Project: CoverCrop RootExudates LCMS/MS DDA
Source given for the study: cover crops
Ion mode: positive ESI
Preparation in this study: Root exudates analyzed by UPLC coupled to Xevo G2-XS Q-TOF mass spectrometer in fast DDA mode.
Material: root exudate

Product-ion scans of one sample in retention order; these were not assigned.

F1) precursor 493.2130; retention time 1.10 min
m/z:
74.063 100.112 100.119 130.047 199.066 200.091 213.047 213.061 226.069 241.076 244.078 244.087 250.125 256.096 257.052 260.009 265.043 268.049 303.141 315.100 317.057 341.079 348.184 354.135 363.992 370.083 378.219 434.146
rel. int.:
0.08 1.00 0.18 0.25 0.07 0.07 0.07 0.08 0.13 0.08 0.38 0.23 0.08 0.13 0.07 0.08 0.07 0.08 0.07 0.07 0.11 0.07 0.07 0.08 0.08 0.14 0.07 0.10

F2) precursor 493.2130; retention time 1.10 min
m/z:
100.112 130.054 133.065 157.048 158.002 167.085 170.052 184.038 203.058 225.097 226.056 226.131 227.076 231.010 240.881 244.074 244.090 245.099 249.998 303.075 313.093 314.227 347.993 355.101 370.106 434.119 477.094 493.216
rel. int.:
1.00 0.10 0.06 0.10 0.06 0.09 0.09 0.06 0.06 0.06 0.06 0.13 0.06 0.10 0.07 0.12 0.28 0.12 0.11 0.09 0.08 0.07 0.07 0.06 0.07 0.11 0.07 0.14

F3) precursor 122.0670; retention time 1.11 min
m/z:
51.025 77.039 78.037 79.050 79.056 80.055 91.055 93.057 95.062 106.066 106.073 107.072 107.080 108.078 117.860 120.079 120.087
rel. int.:
0.16 1.00 0.13 0.29 0.68 0.10 0.13 0.15 0.11 0.93 0.42 0.56 0.31 0.13 0.13 0.22 0.12

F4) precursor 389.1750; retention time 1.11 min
m/z:
55.056 69.044 98.099 100.027 100.114 116.079 121.081 129.070 137.044 148.062 149.057 161.093 168.105 181.094 190.080 196.146 199.061 225.024 238.076 239.093 244.052 244.131 258.153 260.052 273.122 289.154 318.163 329.044
rel. int.:
0.06 0.06 0.08 0.09 1.00 0.12 0.05 0.09 0.06 0.05 0.08 0.07 0.07 0.07 0.06 0.05 0.07 0.07 0.06 0.05 0.06 0.12 0.06 0.10 0.07 0.06 0.07 0.06

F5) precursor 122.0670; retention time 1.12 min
m/z:
67.049 77.038 77.044 79.054 79.064 80.048 80.063 81.071 81.075 104.049 106.066 107.075 108.073 120.083
rel. int.:
0.03 0.16 0.36 0.45 0.06 0.07 0.03 0.05 0.05 0.05 0.56 1.00 0.05 0.31

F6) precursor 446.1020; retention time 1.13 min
m/z:
83.089 100.111 139.075 152.051 152.057 152.067 153.058 154.058 164.035 167.996 187.112 201.132 206.077 215.031 224.052 236.116 244.148 245.057 254.005 296.121 305.084 305.095 305.145 306.095 311.100 428.117 429.125 429.202
rel. int.:
0.19 0.57 0.28 0.24 0.21 0.17 0.27 0.15 0.16 0.30 0.24 0.19 0.14 0.16 0.14 0.25 0.16 0.53 0.20 0.21 1.00 0.39 0.17 0.23 0.14 1.00 0.44 0.18

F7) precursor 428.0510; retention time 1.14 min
m/z:
83.090 100.113 101.109 124.082 125.024 126.055 168.081 177.030 193.030 199.130 206.047 218.086 219.021 219.032 220.099 224.067 237.038 237.049 250.094 253.005 267.088 276.148 308.098 313.077 322.085 322.114 335.028 365.056
rel. int.:
0.08 0.17 0.05 0.05 0.05 0.12 0.05 0.12 0.08 0.09 0.06 0.06 0.10 0.08 0.07 0.06 1.00 0.19 0.09 0.10 0.10 0.07 0.13 0.07 0.05 0.06 0.07 0.06

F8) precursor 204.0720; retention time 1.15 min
m/z:
68.051 84.049 103.060 106.025 108.041 117.058 118.069 123.057 128.061 130.065 131.082 133.079 134.990 145.053 150.052 151.061 158.067 158.109 160.110 162.063 170.056 171.076 176.065 177.119 186.085 186.091 187.045 188.104
rel. int.:
0.29 0.32 0.40 0.24 0.29 0.71 0.35 1.00 0.28 0.26 0.35 0.23 0.35 0.30 0.44 0.42 0.25 0.26 0.45 0.41 0.28 0.24 0.43 0.39 0.25 0.76 0.25 0.44

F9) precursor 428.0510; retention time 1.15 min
m/z:
74.008 100.111 100.116 123.954 137.026 156.102 165.107 175.131 183.086 193.081 198.077 219.025 228.078 237.034 245.075 262.167 269.125 274.094 296.105 305.166 310.126 334.137 339.132 370.188 383.127 384.172 386.119 411.201
rel. int.:
0.07 0.29 0.15 0.05 0.19 0.09 0.06 0.06 0.07 0.07 0.06 0.32 0.06 1.00 0.05 0.05 0.05 0.07 0.13 0.11 0.05 0.05 0.12 0.06 0.05 0.05 0.05 0.08

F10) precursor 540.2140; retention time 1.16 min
m/z:
100.115 100.122 101.123 147.995 154.099 159.001 164.115 174.100 205.079 231.046 244.132 244.145 244.159 246.993 262.166 269.160 276.139 278.115 295.131 332.134 349.037 349.151 355.113 362.142 401.968 441.057 464.085 504.197
rel. int.:
0.12 0.18 0.07 0.06 0.10 0.11 0.06 0.09 0.11 0.07 0.07 0.18 0.40 0.07 1.00 0.08 0.26 0.07 0.09 0.09 0.07 0.08 0.09 0.06 0.07 0.11 0.11 0.08

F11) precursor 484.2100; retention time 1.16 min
m/z:
69.042 100.111 101.997 110.023 122.059 151.124 154.091 162.029 170.060 175.981 177.073 180.098 231.014 240.005 244.152 254.985 260.022 262.157 262.166 275.039 275.147 302.099 305.079 326.142 353.145 356.136 356.150 422.097
rel. int.:
0.04 1.00 0.07 0.08 0.04 0.04 0.14 0.06 0.08 0.04 0.08 0.04 0.05 0.06 0.24 0.05 0.07 0.09 0.04 0.05 0.07 0.06 0.05 0.07 0.05 0.04 0.05 0.05

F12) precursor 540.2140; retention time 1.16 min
m/z:
84.095 150.132 180.110 216.140 221.093 231.029 232.165 244.145 244.156 244.174 245.157 261.051 262.168 277.141 306.164 315.102 316.145 318.030 349.056 350.979 364.097 379.151 379.194 381.124 382.089 467.905 476.101 478.958
rel. int.:
0.13 0.06 0.08 0.11 0.14 0.14 0.07 0.19 0.43 0.10 0.15 0.07 1.00 0.12 0.08 0.08 0.06 0.06 0.07 0.07 0.06 0.07 0.06 0.07 0.08 0.08 0.15 0.06

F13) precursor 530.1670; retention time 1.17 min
m/z:
100.114 146.062 203.065 204.990 206.098 226.148 237.040 238.032 244.148 244.162 245.118 262.164 263.173 267.089 270.160 288.157 288.170 332.131 338.973 354.102 372.037 372.176 411.261 431.044 447.150 476.286 477.278 487.213
rel. int.:
0.12 0.07 0.27 0.08 0.08 0.12 1.00 0.12 0.11 0.15 0.20 0.11 0.09 0.11 0.16 0.11 0.09 0.11 0.08 0.09 0.08 0.08 0.09 0.09 0.08 0.12 0.13 0.12

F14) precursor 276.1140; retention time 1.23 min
m/z:
85.030 86.097 87.032 87.038 88.040 96.045 97.028 98.097 112.040 116.109 127.039 128.108 138.052 140.107 143.058 144.066 156.067 161.063 161.072 164.109 170.117 182.118 194.120 212.128 213.132 230.139 231.148 258.134
rel. int.:
0.05 0.27 0.14 0.04 0.10 0.04 0.18 0.21 0.33 0.06 0.09 0.14 0.04 0.04 0.15 0.04 0.05 0.06 0.10 0.10 0.06 0.04 0.04 0.49 0.06 1.00 0.06 0.10

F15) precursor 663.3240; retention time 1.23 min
m/z:
244.149 244.159 262.165 263.159 263.169 404.074 466.035 471.110 519.206
rel. int.:
0.11 0.26 1.00 0.06 0.18 0.02 0.03 0.03 0.02

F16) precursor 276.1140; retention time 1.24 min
m/z:
85.030 86.097 87.030 87.038 88.040 96.045 97.029 98.099 112.039 116.108 127.039 128.108 138.055 140.106 143.058 144.065 156.067 161.069 164.107 168.102 170.119 182.119 210.115 212.129 213.134 230.140 231.141 258.132
rel. int.:
0.08 0.22 0.04 0.07 0.11 0.05 0.21 0.19 0.28 0.08 0.11 0.14 0.07 0.05 0.13 0.04 0.05 0.17 0.13 0.05 0.08 0.04 0.06 0.50 0.04 1.00 0.06 0.09

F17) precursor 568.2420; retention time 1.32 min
m/z:
100.111 112.050 133.053 166.058 178.117 208.133 221.140 226.145 237.039 244.155 259.022 262.160 275.036 276.974 277.132 305.068 305.097 308.162 314.020 331.192 343.999 355.107 388.195 469.191 550.239 550.254 551.136 551.288
rel. int.:
0.35 0.14 0.17 0.18 0.17 0.16 0.32 0.16 0.15 0.48 0.16 0.57 0.11 0.12 0.16 0.31 0.14 0.11 0.11 0.18 0.19 0.14 0.14 0.12 0.53 1.00 0.14 0.13

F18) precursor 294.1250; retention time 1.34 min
m/z:
85.029 86.095 86.101 87.032 88.039 88.047 97.029 98.096 112.041 116.109 127.040 128.108 132.103 143.059 144.102 156.064 161.068 164.110 170.119 182.118 194.119 210.112 212.128 213.131 230.139 231.142 258.133 276.146
rel. int.:
0.03 0.08 0.06 0.04 0.15 0.03 0.06 0.06 0.11 0.03 0.08 0.10 0.09 0.12 0.04 0.02 0.12 0.07 0.03 0.02 0.04 0.11 0.37 0.03 1.00 0.07 0.29 0.05

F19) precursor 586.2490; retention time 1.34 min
m/z:
100.108 100.118 112.114 145.048 226.145 239.045 241.994 244.153 244.171 245.165 257.094 262.161 266.090 388.224 389.176 395.110 406.078 406.204 421.203 424.187 443.080 454.023 466.088 469.135 471.051 507.187 568.260 569.267
rel. int.:
0.05 0.07 0.06 0.09 0.04 0.05 0.04 0.63 0.21 0.07 0.06 0.15 0.04 0.08 0.05 0.11 0.10 0.04 0.04 0.05 0.04 0.05 0.04 0.05 0.04 0.06 1.00 0.08

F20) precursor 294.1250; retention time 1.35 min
m/z:
86.097 87.032 88.039 97.029 98.098 112.039 116.108 127.038 128.106 132.103 138.056 143.058 144.103 156.066 161.069 164.107 168.104 170.120 182.119 194.113 210.113 212.128 213.131 230.139 231.142 258.134 259.141
rel. int.:
0.14 0.05 0.13 0.10 0.04 0.08 0.02 0.07 0.07 0.06 0.02 0.09 0.05 0.03 0.09 0.09 0.02 0.02 0.02 0.02 0.07 0.33 0.02 1.00 0.09 0.25 0.03

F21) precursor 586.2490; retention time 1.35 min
m/z:
100.113 129.075 182.127 226.144 244.150 245.157 247.140 250.125 262.133 262.179 289.093 307.130 319.133 325.042 326.062 326.113 343.092 345.210 350.160 370.171 371.059 463.147 469.111 550.258 568.240 568.263 569.270 570.148
rel. int.:
0.16 0.13 0.08 0.12 1.00 0.20 0.11 0.07 0.08 0.18 0.15 0.07 0.11 0.07 0.10 0.07 0.13 0.07 0.08 0.07 0.07 0.07 0.07 0.19 0.22 0.90 0.37 0.09

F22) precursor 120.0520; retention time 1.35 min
m/z:
65.041 77.039 78.042 91.053 91.062 94.077 102.046 103.055 104.051 104.063 106.066 118.066
rel. int.:
0.03 1.00 0.03 0.29 0.04 0.02 0.05 0.82 0.03 0.02 0.04 0.08

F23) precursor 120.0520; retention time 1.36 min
m/z:
77.039 78.045 79.058 91.055 92.044 92.054 93.071 102.048 103.055 104.052 104.058 118.063 118.073
rel. int.:
0.96 0.06 0.03 0.62 0.02 0.03 0.03 0.06 1.00 0.03 0.06 0.05 0.05

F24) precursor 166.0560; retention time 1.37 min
m/z:
77.038 79.055 91.055 91.063 92.048 92.055 93.068 103.055 104.061 106.073 107.070 118.057 120.081 125.074 136.025
rel. int.:
0.20 0.05 0.17 0.03 0.02 0.02 0.04 1.00 0.07 0.03 0.02 0.03 0.60 0.02 0.03

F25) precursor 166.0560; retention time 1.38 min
m/z:
77.038 79.053 91.053 91.060 92.048 93.070 103.055 104.057 118.065 119.071 120.080 120.088 121.085
rel. int.:
0.20 0.05 0.10 0.05 0.03 0.12 1.00 0.03 0.03 0.03 0.69 0.19 0.15

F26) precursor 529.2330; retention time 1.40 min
m/z:
100.110 152.059 157.073 177.055 210.150 215.062 218.102 234.073 237.032 237.041 244.152 244.176 245.173 262.164 263.085 263.172 273.055 304.095 314.067 314.110 337.077 349.184 364.000 391.130 411.120 450.209 450.263 529.238
rel. int.:
0.17 0.32 0.04 0.04 0.04 0.07 0.04 0.04 0.12 0.19 1.00 0.05 0.08 0.94 0.07 0.22 0.05 0.06 0.06 0.08 0.05 0.04 0.06 0.05 0.07 0.07 0.04 0.05

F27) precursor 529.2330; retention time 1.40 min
m/z:
100.115 137.954 152.060 225.098 237.029 237.039 244.153 245.160 245.174 262.168 263.169 267.972 268.120 281.154 287.167 319.101 339.138 346.097 348.102 369.135 369.941 389.197 412.026 412.170 413.067 413.082 445.183 511.294
rel. int.:
0.06 0.05 0.30 0.05 0.05 0.11 0.97 0.15 0.07 1.00 0.14 0.07 0.04 0.10 0.05 0.06 0.06 0.13 0.04 0.07 0.06 0.05 0.04 0.12 0.06 0.05 0.07 0.12

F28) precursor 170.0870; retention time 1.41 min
m/z:
55.052 56.044 56.055 66.035 72.043 77.042 78.029 78.042 79.057 80.045 82.065 84.092 91.057 92.058 95.061 96.080 99.058 110.060 110.099 111.101 113.058 117.066 124.120 125.116 126.029 135.084 136.081 141.060
rel. int.:
0.04 0.04 0.03 0.04 0.04 0.03 0.04 0.04 0.30 0.03 0.05 0.03 0.06 0.05 0.04 0.04 0.04 0.03 1.00 0.14 0.04 0.04 0.05 0.03 0.04 0.04 0.04 0.05

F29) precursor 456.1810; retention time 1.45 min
m/z:
100.109 100.115 120.068 120.084 132.101 132.106 144.098 144.107 145.057 187.086 210.108 210.117 212.125 215.048 230.131 230.141 230.151 237.106 248.146 258.133 259.143 263.976 276.144 303.152 318.183 323.094 353.109 438.199
rel. int.:
0.10 0.20 0.09 0.10 0.10 0.21 0.19 0.25 0.13 0.15 0.32 0.15 0.09 0.11 0.25 0.31 0.11 0.10 0.24 0.85 0.12 0.16 1.00 0.13 0.09 0.09 0.10 0.14

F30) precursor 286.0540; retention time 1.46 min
m/z:
81.074 95.063 102.054 118.065 119.068 120.069 135.052 140.036 140.098 142.126 147.049 147.055 154.102 155.048 155.083 159.087 161.073 164.037 173.068 197.106 205.097 213.055 213.071 222.066 226.118 240.078 241.084 272.087
rel. int.:
0.04 0.04 0.04 0.05 0.07 0.03 0.03 0.04 0.03 0.06 0.04 0.05 0.04 0.03 0.04 0.03 0.04 0.07 0.07 0.04 0.08 0.04 0.10 0.42 0.11 1.00 0.34 0.05

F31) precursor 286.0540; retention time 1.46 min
m/z:
72.042 100.114 112.085 112.115 113.118 117.058 117.072 119.049 135.092 151.083 154.055 157.077 168.031 185.075 185.084 186.081 186.091 187.085 209.126 213.063 213.078 222.062 222.072 223.072 223.100 240.075 240.086 241.073
rel. int.:
0.04 0.05 0.07 0.19 0.05 0.04 0.05 0.04 0.04 0.04 0.04 0.04 0.04 0.09 0.11 0.04 0.04 0.04 0.07 0.19 0.07 0.21 0.60 0.04 0.09 1.00 0.68 0.05

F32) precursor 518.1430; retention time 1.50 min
m/z:
85.086 97.032 100.106 134.044 140.066 144.064 145.048 174.092 219.016 226.082 241.142 244.141 244.158 244.167 251.070 254.998 258.073 258.196 259.031 259.125 262.164 280.139 303.076 308.072 315.988 321.129 377.100 475.208
rel. int.:
0.08 0.11 0.06 0.08 0.08 0.06 0.08 0.06 0.06 0.13 0.11 0.08 0.60 0.24 0.18 0.07 0.16 0.10 0.08 0.09 1.00 0.09 0.14 0.10 0.08 0.08 0.22 0.08

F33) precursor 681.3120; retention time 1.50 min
m/z:
232.172 244.153 262.167 263.172 274.146 292.052 318.078 490.015 553.088
rel. int.:
0.04 0.22 1.00 0.11 0.04 0.02 0.03 0.02 0.04

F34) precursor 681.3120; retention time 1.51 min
m/z:
244.154 262.164 262.178 263.166 263.181 295.034 297.040 351.141 389.191 459.065 489.046
rel. int.:
0.26 1.00 0.23 0.08 0.04 0.02 0.04 0.08 0.02 0.03 0.02

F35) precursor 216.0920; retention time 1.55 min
m/z:
55.054 55.060 60.045 70.029 72.046 74.023 74.029 79.054 81.035 83.086 85.034 88.038 88.044 89.039 99.042 100.108 116.032 116.041 117.038 117.045 118.063 134.044 143.039 156.103 159.992 171.084 172.108 200.083
rel. int.:
0.19 0.09 0.02 0.32 0.02 1.00 0.28 0.02 0.02 0.82 0.04 0.81 0.43 0.05 0.02 0.02 0.32 0.06 0.02 0.03 0.02 0.17 0.02 0.07 0.03 0.02 0.03 0.03

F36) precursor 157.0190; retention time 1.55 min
m/z:
64.970 65.039 68.061 71.011 72.986 83.012 83.055 85.018 85.030 93.035 99.003 99.016 109.035 111.043 111.051 112.050 130.078
rel. int.:
0.03 0.03 0.03 0.03 0.04 0.03 0.13 0.03 0.09 0.18 0.03 0.03 0.18 1.00 0.30 0.16 0.04

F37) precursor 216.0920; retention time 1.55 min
m/z:
55.054 55.060 70.029 74.025 83.085 83.090 88.040 112.077 116.036 124.126 132.073 134.046 134.053 198.108
rel. int.:
0.10 0.04 0.12 1.00 0.27 0.17 0.81 0.02 0.12 0.03 0.03 0.17 0.05 0.02

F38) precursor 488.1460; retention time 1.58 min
m/z:
100.110 120.082 120.989 155.098 166.083 166.090 175.125 190.042 220.057 243.047 244.153 262.088 264.114 274.093 274.984 296.039 300.007 300.090 305.091 315.106 320.068 331.072 353.150 354.949 367.145 396.979 400.129 445.203
rel. int.:
0.11 1.00 0.08 0.12 0.31 0.13 0.10 0.09 0.09 0.07 0.10 0.11 0.08 0.08 0.10 0.07 0.13 0.08 0.08 0.11 0.08 0.17 0.08 0.14 0.13 0.10 0.07 0.07

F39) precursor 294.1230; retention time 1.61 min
m/z:
60.050 84.082 85.028 88.040 88.044 97.029 107.089 121.025 128.110 131.054 144.105 145.073 149.024 161.068 164.109 166.060 166.128 174.078 186.019 186.055 210.112 212.127 212.133 230.139 230.153 236.101 247.114 276.157
rel. int.:
0.19 0.21 0.19 1.00 0.39 0.16 0.10 0.12 0.15 0.10 0.36 0.16 0.38 0.20 0.28 0.10 0.12 0.10 0.14 0.18 0.47 0.34 0.15 0.87 0.25 0.10 0.10 0.47

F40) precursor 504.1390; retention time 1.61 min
m/z:
60.043 86.036 100.113 103.054 120.080 127.038 134.042 158.124 162.051 162.062 163.051 166.085 166.097 231.077 232.056 242.063 245.083 250.075 259.120 261.026 289.036 290.061 311.102 331.050 338.114 406.126 406.230 461.230
rel. int.:
0.07 0.06 0.23 0.11 0.54 0.07 0.11 0.11 0.38 1.00 0.11 0.32 0.15 0.07 0.08 0.07 0.07 0.07 0.07 0.07 0.14 0.07 0.07 0.07 0.09 0.09 0.17 0.13

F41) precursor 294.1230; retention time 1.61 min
m/z:
84.082 86.097 88.040 112.041 114.057 120.011 120.079 121.069 130.051 130.090 131.060 132.100 143.054 144.100 147.968 149.027 164.106 166.119 168.105 184.102 194.115 210.111 212.105 212.129 230.137 231.057 249.127 258.136
rel. int.:
0.35 0.31 0.84 0.28 0.17 0.17 0.16 0.15 0.16 0.21 0.14 0.27 0.21 0.13 0.21 0.29 0.33 0.15 0.15 0.25 0.14 0.72 0.12 0.32 1.00 0.13 0.13 0.76

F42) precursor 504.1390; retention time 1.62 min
m/z:
101.118 120.078 120.083 131.047 134.046 134.053 162.056 163.056 166.078 166.095 177.105 208.148 218.130 251.068 257.053 268.113 272.024 275.078 289.022 305.035 312.178 313.028 331.061 352.071 370.070 442.105 443.165 462.177
rel. int.:
0.06 0.29 0.12 0.09 0.10 0.10 1.00 0.09 0.08 0.07 0.05 0.05 0.05 0.05 0.08 0.07 0.10 0.06 0.12 0.09 0.05 0.10 0.10 0.10 0.06 0.05 0.06 0.07

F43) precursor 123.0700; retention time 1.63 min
m/z:
53.041 78.039 78.047 78.051 79.039 79.043 79.049 79.057 80.048 80.054 80.061 81.056 81.064 81.071 81.075 83.060 83.071 94.070 95.063 104.058 106.069 107.058 107.069 108.069 108.076 109.084 121.080 121.087
rel. int.:
0.09 0.40 0.57 0.15 0.10 0.13 0.10 0.72 0.15 0.87 0.26 0.10 0.22 0.48 0.22 0.16 0.10 0.21 0.13 0.10 0.10 0.16 1.00 0.13 0.24 0.16 0.26 0.28

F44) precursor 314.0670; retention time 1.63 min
m/z:
73.017 84.051 97.038 101.061 112.076 114.084 119.036 120.066 124.037 136.062 145.064 148.112 152.112 158.066 163.072 165.056 169.063 202.076 204.104 206.154 212.113 213.106 222.152 225.130 242.107 250.109 278.148 297.156
rel. int.:
0.07 0.12 0.15 0.10 0.12 0.07 0.07 0.07 0.07 1.00 0.11 0.09 0.07 0.07 0.10 0.34 0.07 0.13 0.14 0.09 0.07 0.12 0.07 0.09 0.08 0.07 0.08 0.14

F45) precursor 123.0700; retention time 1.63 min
m/z:
67.031 77.037 78.038 78.043 78.047 79.053 80.050 80.058 81.043 81.053 81.066 81.075 94.065 94.070 95.076 106.063 106.071 107.069 108.071 108.078 109.078 121.083 121.094
rel. int.:
0.18 0.56 0.19 0.43 0.19 0.34 0.24 0.92 0.22 0.10 0.09 0.09 0.14 0.24 0.11 0.20 0.25 1.00 0.10 0.56 0.11 0.42 0.10

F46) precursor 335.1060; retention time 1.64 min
m/z:
83.093 97.029 100.110 122.030 122.040 128.048 130.064 131.059 132.064 143.060 153.047 160.055 161.097 165.081 170.067 170.078 171.078 171.089 172.086 181.063 200.070 207.065 216.083 220.007 222.049 229.072 234.086 248.105
rel. int.:
0.18 0.09 0.30 0.12 0.13 0.12 0.44 0.22 0.10 0.17 0.17 0.09 0.09 0.14 1.00 0.70 0.55 0.23 0.17 0.10 0.09 0.11 0.16 0.09 0.10 0.10 0.11 0.09

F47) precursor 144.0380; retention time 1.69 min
m/z:
77.037 77.042 78.042 101.024 102.040 102.051 103.055 104.057 104.068 117.070
rel. int.:
0.39 0.39 0.06 0.03 0.03 0.10 1.00 0.08 0.03 0.02

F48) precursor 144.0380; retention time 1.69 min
m/z:
68.052 77.039 77.045 78.045 102.046 103.056 104.058
rel. int.:
0.02 0.81 0.21 0.04 0.09 1.00 0.10

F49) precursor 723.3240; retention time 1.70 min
m/z:
166.080 172.096 221.095 242.082 244.152 244.169 258.079 259.024 262.158 262.171 263.166 263.178 275.116 287.091 306.134 330.061 331.083 377.024 463.161 490.142 493.185 509.155 569.285 590.224 687.198 705.981 714.338 716.864
rel. int.:
0.08 0.04 0.04 0.10 0.11 0.14 0.06 0.05 0.29 1.00 0.15 0.07 0.13 0.05 0.05 0.08 0.06 0.06 0.05 0.06 0.05 0.06 0.05 0.06 0.05 0.10 0.05 0.06

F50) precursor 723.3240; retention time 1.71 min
m/z:
187.074 205.057 232.160 244.148 244.159 262.152 262.165 262.178 272.119 281.151 300.155 303.989 348.110 362.027 369.177 384.106 386.130 404.119 443.028 465.149 508.198 523.096 528.040 557.117 559.205 604.125 619.207 678.190
rel. int.:
0.06 0.06 0.07 0.06 0.26 0.18 1.00 0.37 0.07 0.05 0.05 0.05 0.08 0.05 0.06 0.06 0.05 0.05 0.06 0.06 0.07 0.06 0.05 0.05 0.06 0.05 0.09 0.06

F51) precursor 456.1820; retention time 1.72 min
m/z:
85.027 86.099 88.043 97.029 120.088 132.101 144.103 162.054 166.083 210.124 212.131 216.132 225.090 230.135 230.145 246.095 258.129 258.140 259.133 264.133 268.127 276.148 277.147 284.142 324.132 386.076 438.205 456.184
rel. int.:
0.12 0.11 0.05 0.05 0.18 0.18 0.06 0.04 0.15 0.05 0.04 0.05 0.04 0.42 0.17 0.09 0.42 0.57 0.13 0.05 0.05 1.00 0.24 0.07 0.07 0.05 0.05 0.04
